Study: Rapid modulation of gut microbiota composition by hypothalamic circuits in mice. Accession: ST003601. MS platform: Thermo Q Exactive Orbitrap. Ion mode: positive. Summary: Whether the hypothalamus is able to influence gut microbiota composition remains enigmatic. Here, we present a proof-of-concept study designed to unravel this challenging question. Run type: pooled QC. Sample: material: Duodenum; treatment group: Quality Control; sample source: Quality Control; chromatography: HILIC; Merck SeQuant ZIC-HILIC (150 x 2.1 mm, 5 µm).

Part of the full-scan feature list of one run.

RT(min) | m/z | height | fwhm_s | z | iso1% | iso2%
7.79 | 153.066 | 9.4e4 | 52 | - | - | -
7.79 | 127.050 | 8.7e4 | 78 | - | - | -
7.79 | 310.176 | 6.8e4 | 16 | - | - | -
7.79 | 81.064 | 6.5e4 | 23 | - | - | -
7.79 | 131.118 | 6.5e4 | 59 | - | - | -
7.85 | 394.179 | 9.5e5 | 13 | - | - | -
7.85 | 352.165 | 7.6e5 | 10 | - | - | -
7.85 | 79.029 | 5.9e5 | 69 | - | - | -
7.85 | 267.134 | 5.6e5 | 10 | - | - | -
7.85 | 395.290 | 5.2e5 | 10 | - | - | -
7.85 | 449.276 | 4.5e5 | 13 | - | - | -
7.85 | 120.056 | 3.2e5 | 71 | - | - | -
7.85 | 360.201 | 2.6e5 | 26 | - | - | -
7.85 | 290.196 | 2.1e5 | 13 | - | - | -
7.85 | 211.144 | 2.1e5 | 26 | - | - | -
7.85 | 459.263 | 2.1e5 | 19 | - | - | -
7.85 | 225.098 | 2.0e5 | 75 | - | - | -
7.85 | 282.279 | 1.9e5 | 59 | - | - | -
7.85 | 201.123 | 1.7e5 | 26 | - | - | -
7.85 | 369.351 | 1.7e5 | 36 | - | - | -
7.85 | 143.082 | 1.4e5 | 62 | - | - | -
7.85 | 111.055 | 1.4e5 | 55 | - | - | -
7.85 | 332.206 | 1.3e5 | 16 | - | - | -
7.85 | 83.068 | 9.6e4 | 36 | - | - | -
7.85 | 134.027 | 9.0e4 | 26 | - | - | -
7.85 | 159.124 | 7.9e4 | 23 | - | - | -
7.85 | 75.055 | 6.0e4 | 36 | - | - | -
7.90 | 343.295 | 6.7e5 | 13 | - | - | -
7.90 | 138.091 | 5.8e5 | 13 | - | - | -
7.90 | 546.328 | 2.4e5 | 13 | - | - | -
7.90 | 121.065 | 2.0e5 | 13 | - | - | -
7.90 | 139.086 | 1.5e5 | 55 | - | - | -
7.90 | 100.112 | 1.0e5 | 29 | - | - | -
7.90 | 237.123 | 6.3e4 | 16 | - | - | -
7.96 | 102.091 | 2.0e6 | 88 | - | - | -
7.96 | 316.175 | 1.9e6 | 16 | - | - | -
7.96 | 401.275 | 1.5e6 | 16 | 1 | 21 | -
7.96 | 206.045 | 1.5e6 | 13 | - | - | -
7.96 | 88.076 | 1.4e6 | 23 | - | - | -
7.96 | 182.985 | 9.4e5 | 20 | - | - | -
7.96 | 110.020 | 8.2e5 | 52 | - | - | -
7.96 | 122.096 | 5.9e5 | 13 | - | - | -
7.96 | 155.081 | 4.8e5 | 13 | - | - | -
7.96 | 141.113 | 4.6e5 | 39 | - | - | -
7.96 | 88.039 | 4.6e5 | 59 | - | - | -
7.96 | 88.112 | 4.4e5 | 59 | - | - | -
7.96 | 120.081 | 4.0e5 | 23 | - | - | -
7.96 | 350.207 | 4.0e5 | 29 | - | - | -
7.96 | 425.275 | 3.8e5 | 13 | - | - | -
7.96 | 105.042 | 3.0e5 | 43 | - | - | -
7.96 | 66.034 | 2.4e5 | 85 | - | - | -
7.96 | 115.087 | 2.3e5 | 59 | - | - | -
7.96 | 125.071 | 1.7e5 | 62 | - | - | -
7.96 | 194.117 | 1.7e5 | 13 | - | - | -
7.96 | 473.276 | 1.4e5 | 26 | - | - | -
7.96 | 157.133 | 1.4e5 | 20 | - | - | -
7.96 | 120.102 | 1.3e5 | 52 | - | - | -
7.96 | 357.355 | 1.1e5 | 82 | - | - | -
7.96 | 197.128 | 1.0e5 | 16 | - | - | -
7.96 | 372.310 | 9.8e4 | 49 | - | - | -
7.96 | 224.012 | 9.1e4 | 43 | - | - | -
7.96 | 197.001 | 8.9e4 | 16 | - | - | -
7.96 | 100.039 | 8.7e4 | 16 | - | - | -
7.96 | 158.117 | 8.6e4 | 36 | - | - | -
7.96 | 155.118 | 8.5e4 | 69 | - | - | -
7.96 | 184.985 | 7.5e4 | 20 | - | - | -
7.96 | 125.107 | 6.7e4 | 19 | - | - | -
7.96 | 181.072 | 6.5e4 | 20 | - | - | -
7.96 | 162.076 | 6.5e4 | 16 | - | - | -
7.96 | 180.990 | 6.3e4 | 16 | - | - | -
7.96 | 93.045 | 6.3e4 | 20 | - | - | -
7.96 | 96.057 | 6.2e4 | 26 | - | - | -
7.96 | 330.278 | 5.7e4 | 20 | - | - | -
8.01 | 130.123 | 2.0e6 | 13 | - | - | -
8.01 | 104.107 | 1.4e6 | 13 | - | - | -
8.01 | 146.118 | 1.3e6 | 13 | - | - | -
8.01 | 512.344 | 9.9e5 | 13 | - | - | -
8.01 | 83.040 | 5.0e5 | 49 | - | - | -
8.01 | 181.097 | 4.4e5 | 13 | - | - | -
8.01 | 124.076 | 4.0e5 | 16 | - | - | -
8.01 | 334.179 | 4.0e5 | 13 | - | - | -
8.01 | 445.302 | 3.3e5 | 16 | - | - | -
8.01 | 433.247 | 3.2e5 | 16 | - | - | -
8.01 | 408.249 | 2.5e5 | 13 | - | - | -
8.01 | 81.047 | 1.5e5 | 20 | - | - | -
8.01 | 106.053 | 1.1e5 | 82 | - | - | -
8.01 | 206.085 | 7.7e4 | 16 | - | - | -
8.01 | 81.025 | 6.3e4 | 95 | - | - | -
8.06 | 152.057 | 2.4e5 | 20 | - | - | -
8.06 | 473.296 | 2.4e5 | 20 | - | - | -
8.12 | 413.275 | 9.4e5 | 13 | - | - | -
8.12 | 346.233 | 8.1e5 | 13 | 1 | 16 | -
8.12 | 794.604 | 6.0e5 | 13 | 1 | 56 | -
8.12 | 84.066 | 1.0e5 | 20 | - | - | -
8.12 | 840.640 | 7.5e4 | 13 | - | - | -
8.18 | 86.949 | 1.3e6 | 13 | - | - | -
8.18 | 387.260 | 1.1e6 | 13 | - | - | -
8.18 | 768.552 | 4.9e5 | 13 | 1 | 45 | -
8.18 | 175.108 | 4.0e5 | 10 | - | - | -
8.18 | 76.076 | 3.9e5 | 13 | - | - | -
8.18 | 431.285 | 1.8e5 | 20 | - | - | -
8.18 | 140.082 | 1.6e5 | 33 | - | - | -
8.23 | 87.175 | 1.5e6 | 10 | - | - | -
8.23 | 768.588 | 1.3e6 | 13 | 1 | 47 | 10
8.23 | 217.154 | 1.2e6 | 10 | - | - | -
8.23 | 167.089 | 8.7e5 | 13 | - | - | -
8.23 | 796.620 | 3.3e5 | 10 | - | - | -
8.23 | 184.064 | 1.4e5 | 17 | - | - | -
8.23 | 258.108 | 1.3e5 | 17 | - | - | -
8.23 | 184.072 | 1.1e5 | 20 | - | - | -
8.29 | 144.081 | 1.6e6 | 10 | - | - | -
8.29 | 399.260 | 7.6e5 | 17 | 1 | 25 | -
8.29 | 629.386 | 7.3e5 | 13 | - | - | -
8.29 | 744.553 | 4.1e5 | 20 | - | - | -
8.29 | 443.286 | 2.4e5 | 17 | - | - | -
8.29 | 152.107 | 1.8e5 | 20 | - | - | -
8.29 | 477.271 | 8.9e4 | 20 | - | - | -
8.29 | 83.042 | 8.8e4 | 17 | - | - | -
8.34 | 175.110 | 1.9e6 | 10 | - | - | -
8.34 | 861.665 | 1.4e6 | 16 | - | - | -
8.34 | 772.583 | 1.4e6 | 16 | 1 | 43 | -
8.34 | 168.090 | 7.8e5 | 10 | - | - | -
8.34 | 800.615 | 6.5e5 | 13 | - | - | -
8.34 | 889.699 | 4.4e5 | 16 | - | - | -
8.34 | 374.227 | 3.9e5 | 26 | - | - | -
8.34 | 84.394 | 3.9e5 | 13 | - | - | -
8.40 | 215.139 | 1.0e6 | 16 | - | - | -
8.40 | 732.552 | 9.2e5 | 13 | 1 | 34 | -
8.40 | 744.588 | 6.1e5 | 16 | - | - | -
8.40 | 786.656 | 3.9e5 | 26 | - | - | -
8.40 | 815.630 | 1.5e5 | 32 | - | - | -
8.45 | 336.191 | 7.5e5 | 13 | - | - | -
8.45 | 307.222 | 6.8e5 | 13 | - | - | -
8.45 | 290.159 | 4.4e5 | 19 | - | - | -
8.50 | 104.135 | 1.4e6 | 19 | - | - | -
8.50 | 442.265 | 6.3e5 | 10 | - | - | -
8.50 | 72.081 | 4.6e5 | 13 | - | - | -
8.50 | 129.066 | 3.0e5 | 29 | - | - | -
8.56 | 173.128 | 1.6e6 | 13 | - | - | -
8.56 | 61.040 | 1.5e6 | 33 | - | - | -
8.56 | 385.244 | 1.4e6 | 13 | 1 | 21 | -
8.56 | 138.122 | 9.6e5 | 9 | - | - | -
8.56 | 429.270 | 9.1e5 | 22 | - | - | -
8.56 | 204.113 | 7.4e5 | 19 | - | - | -
8.56 | 417.234 | 7.2e5 | 9 | - | - | -
8.56 | 60.045 | 6.4e5 | 36 | - | - | -
8.56 | 530.297 | 6.2e5 | 16 | - | - | -
8.56 | 810.600 | 6.1e5 | 16 | - | - | -
8.56 | 67.042 | 5.6e5 | 35 | - | - | -
8.56 | 463.255 | 5.5e5 | 13 | - | - | -
8.56 | 141.123 | 5.2e5 | 19 | - | - | -
8.56 | 70.065 | 3.6e5 | 13 | - | - | -
8.56 | 425.275 | 3.6e5 | 16 | - | - | -
8.56 | 763.597 | 3.3e5 | 23 | - | - | -
8.56 | 720.588 | 1.8e5 | 16 | - | - | -
8.61 | 360.191 | 7.8e5 | 29 | - | - | -
8.61 | 360.212 | 6.7e5 | 16 | - | - | -
8.61 | 88.076 | 5.7e5 | 16 | - | - | -
8.61 | 417.270 | 4.9e5 | 19 | - | - | -
8.61 | 326.207 | 4.8e5 | 26 | - | - | -
8.61 | 76.076 | 4.5e5 | 19 | - | - | -
8.61 | 83.081 | 3.4e5 | 32 | - | - | -
8.61 | 83.065 | 2.1e5 | 75 | - | - | -
8.66 | 118.086 | 2.0e6 | 39 | - | - | -
8.66 | 555.309 | 1.7e6 | 13 | - | - | -
8.66 | 118.065 | 1.4e6 | 19 | - | - | -
8.66 | 811.668 | 1.3e6 | 10 | - | - | -
8.66 | 144.982 | 1.3e6 | 26 | - | - | -
8.66 | 74.096 | 1.2e6 | 19 | - | - | -
8.66 | 131.090 | 1.1e6 | 10 | - | - | -
8.66 | 182.985 | 7.3e5 | 26 | - | - | -
8.66 | 112.050 | 6.0e5 | 19 | - | - | -
8.66 | 146.980 | 5.6e5 | 19 | - | - | -
8.66 | 116.107 | 5.4e5 | 16 | - | - | -
8.66 | 147.115 | 5.2e5 | 13 | - | - | -
8.66 | 393.213 | 4.9e5 | 10 | - | - | -
8.66 | 126.066 | 4.8e5 | 23 | - | - | -
8.66 | 139.088 | 3.4e5 | 13 | - | - | -
8.66 | 88.112 | 3.3e5 | 32 | - | - | -
8.66 | 445.265 | 3.2e5 | 16 | - | - | -
8.66 | 87.044 | 3.0e5 | 13 | - | - | -
8.66 | 142.123 | 3.0e5 | 26 | - | - | -
8.66 | 504.282 | 2.9e5 | 19 | - | - | -
8.66 | 194.048 | 2.3e5 | 26 | - | - | -
8.66 | 127.087 | 2.2e5 | 13 | - | - | -
8.66 | 86.060 | 2.1e5 | 39 | - | - | -
8.66 | 128.107 | 1.9e5 | 26 | - | - | -
8.66 | 129.104 | 1.5e5 | 23 | - | - | -
8.66 | 73.076 | 1.1e5 | 23 | - | - | -
8.72 | 389.239 | 1.8e6 | 13 | 1 | 23 | -
8.72 | 300.191 | 1.6e6 | 16 | 1 | 17 | -
8.72 | 731.605 | 1.6e6 | 13 | - | - | -
8.72 | 295.165 | 1.4e6 | 19 | - | - | -
8.72 | 359.228 | 1.3e6 | 29 | 1 | 18 | -
8.72 | 302.149 | 1.0e6 | 13 | - | - | -
8.72 | 759.634 | 7.6e5 | 10 | - | - | -
8.72 | 235.111 | 7.2e5 | 13 | - | - | -
8.72 | 415.255 | 7.1e5 | 16 | - | - | -
8.72 | 150.077 | 7.0e5 | 10 | - | - | -
8.72 | 407.229 | 6.3e5 | 10 | - | - | -
